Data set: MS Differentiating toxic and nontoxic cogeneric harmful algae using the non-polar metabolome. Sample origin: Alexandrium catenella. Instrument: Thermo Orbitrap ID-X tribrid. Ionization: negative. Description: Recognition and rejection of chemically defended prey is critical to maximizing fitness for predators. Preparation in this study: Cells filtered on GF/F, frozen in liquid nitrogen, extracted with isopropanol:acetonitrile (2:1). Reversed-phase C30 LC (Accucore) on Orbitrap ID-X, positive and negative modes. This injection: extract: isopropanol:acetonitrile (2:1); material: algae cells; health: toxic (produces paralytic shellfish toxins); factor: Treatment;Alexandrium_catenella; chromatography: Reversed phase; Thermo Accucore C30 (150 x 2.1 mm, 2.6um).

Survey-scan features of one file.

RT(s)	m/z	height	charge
77	201.802	2.5e5	-
77	759.216	1.3e5	1
77	576.035	1.2e5	-
77	360.275	8.9e4	-
77	174.827	7.3e4	-
77	709.321	4.0e5	1
77	172.830	2.5e5	-
77	172.832	1.2e5	-
77	226.995	8.7e4	-
78	174.829	1.2e5	-
78	368.999	7.2e4	-
78	518.968	2.1e5	-
78	673.344	1.4e5	-
78	833.328	8.7e4	1
78	504.319	7.2e4	-
78	173.436	7.0e4	-
79	168.836	2.5e5	-
79	971.505	2.2e5	1
79	787.337	2.0e5	1
79	557.263	1.0e5	-
79	551.254	9.4e4	-
80	239.068	1.4e5	-
80	554.333	1.3e5	-
80	293.140	1.1e5	-
80	849.308	7.1e4	-
81	775.431	7.6e4	-
81	418.996	7.0e4	-
82	670.117	2.6e5	1
82	528.258	1.2e5	-
82	634.140	1.0e5	-
82	674.111	8.8e4	-
83	573.274	1.0e5	-
83	636.137	7.4e4	-
83	493.227	9.5e4	-
84	373.202	8.4e4	-
84	685.239	7.7e4	-
85	833.403	2.7e5	1
85	1065.565	1.4e5	1
85	805.326	9.1e4	-
86	624.271	4.3e5	1
86	509.277	3.8e5	1
86	645.343	2.4e5	-
86	835.467	1.4e5	1
86	407.153	1.2e5	-
86	819.457	8.4e4	-
86	204.989	7.9e4	-
86	277.145	7.8e4	-
86	547.260	7.0e4	-
86	572.271	3.6e5	-
86	323.168	2.4e5	1
86	1016.617	1.6e5	1
86	623.256	9.1e4	-
87	279.164	9.3e4	-
87	420.229	8.3e4	-
87	1051.707	3.1e5	1
87	1363.883	1.2e5	1
87	263.773	8.5e4	-
88	162.839	2.4e5	-
88	160.842	2.4e5	-
88	321.814	1.8e5	-
88	957.519	9.9e4	1
88	261.776	9.6e4	-
88	319.817	1.4e5	-
88	646.346	1.2e5	-
88	635.214	1.1e5	-
88	568.963	9.2e4	-
88	558.328	7.0e4	-
89	478.272	1.7e5	1
89	379.156	1.7e5	1
89	479.212	9.4e4	-
89	464.220	1.9e5	-
89	559.302	1.5e5	-
89	601.356	7.9e4	-
90	623.344	2.1e5	1
90	1011.536	1.0e5	1
91	547.269	2.3e5	-
91	233.155	1.2e5	-
91	705.584	9.6e4	-
91	703.586	8.7e4	-
91	1084.680	7.2e4	1
92	773.507	3.9e5	1
92	580.349	3.6e5	1
92	823.467	3.1e5	1
92	688.425	1.3e5	1
92	751.406	1.1e5	-
92	425.149	7.8e4	-
92	231.932	7.1e4	-
92	551.195	6.8e4	-
92	312.168	1.7e5	-
92	671.274	1.5e5	1
92	291.161	1.3e5	-
92	633.035	9.0e4	-
92	549.266	8.5e4	-
92	511.292	6.9e4	-
93	539.754	1.5e5	-
93	556.348	1.3e5	-
93	1018.632	1.1e5	1
93	548.273	8.9e4	-
93	620.313	8.8e4	-
93	643.289	7.5e4	-
93	536.233	6.8e4	-
93	625.284	4.1e5	1
93	574.320	2.4e5	1
93	872.535	1.9e5	1
93	490.243	1.2e5	-
93	422.255	1.1e5	1
94	353.233	9.7e4	-
94	496.306	3.2e5	1
94	1004.081	1.7e5	1
94	401.254	9.9e4	-
94	560.343	8.5e4	1
94	354.203	7.2e4	-
95	1002.083	1.1e5	-
95	636.291	9.7e4	-
95	786.520	8.5e4	1
95	383.280	7.5e4	-
95	481.258	7.4e4	-
96	343.227	2.0e5	1
96	1025.479	8.1e4	-
96	469.030	1.0e5	-
96	305.023	7.1e4	-
97	353.200	3.5e5	-
97	1067.701	2.8e5	1
97	433.012	8.3e4	-
97	1104.113	7.1e4	-
97	176.998	7.0e4	-
97	1051.707	1.8e5	1
98	569.022	9.1e4	-
98	276.992	9.0e4	-
98	477.271	6.9e4	-
99	720.345	2.5e5	-
99	355.285	1.5e5	-
99	861.410	1.1e5	1
99	1054.708	8.2e4	-
99	590.354	7.5e4	-
99	711.027	7.5e4	-
99	895.434	7.2e4	-
99	565.011	7.1e4	-
99	337.184	1.9e5	-
99	736.323	1.3e5	-
99	466.295	9.5e4	-
99	440.998	7.8e4	-
99	529.031	7.7e4	-
99	501.036	7.6e4	-
99	501.000	7.3e4	-
99	341.212	7.1e4	-
101	618.960	1.7e5	-
101	566.354	1.1e5	-
101	249.150	1.0e5	-
101	721.347	8.5e4	-
101	397.227	2.2e5	1
101	675.355	1.8e5	-
101	464.256	1.4e5	1
101	771.381	1.2e5	-
102	397.238	1.8e5	1
102	578.248	1.3e5	-
102	213.015	8.1e4	-
102	551.033	7.9e4	-
102	368.999	7.4e4	-
102	381.264	7.0e4	-
103	612.329	1.1e5	-
103	173.436	1.1e5	-
103	411.254	9.3e4	-
103	602.137	6.8e4	-
103	1729.099	2.9e5	1
103	1447.919	2.8e5	1
103	441.253	1.4e5	-
103	1235.720	1.4e5	1
103	413.270	1.1e5	-
103	1252.716	7.5e4	1
104	1144.680	2.0e5	1
104	357.207	1.5e5	-
104	501.287	1.1e5	-
104	1157.703	8.2e4	1
104	559.312	7.0e4	-
104	774.452	1.8e5	-
104	226.995	9.6e4	-
104	383.223	7.0e4	-
105	711.267	3.5e5	1
105	651.300	1.5e5	-
105	546.333	1.2e5	-
105	863.499	1.1e5	-
105	608.243	8.3e4	-
105	573.283	7.9e4	-
105	485.280	7.7e4	-
105	673.414	7.4e4	-
106	234.150	2.8e5	1
106	651.376	1.6e5	1
106	242.987	8.5e4	-
106	421.220	7.5e4	-
106	250.145	2.6e5	1
106	577.301	2.4e5	1
106	326.988	7.8e4	-
107	297.244	2.5e5	-
107	971.535	9.7e4	1
107	369.301	8.4e4	-
107	691.349	3.4e5	1
107	153.868	1.5e5	-
107	353.214	1.3e5	-
107	201.802	1.0e5	-
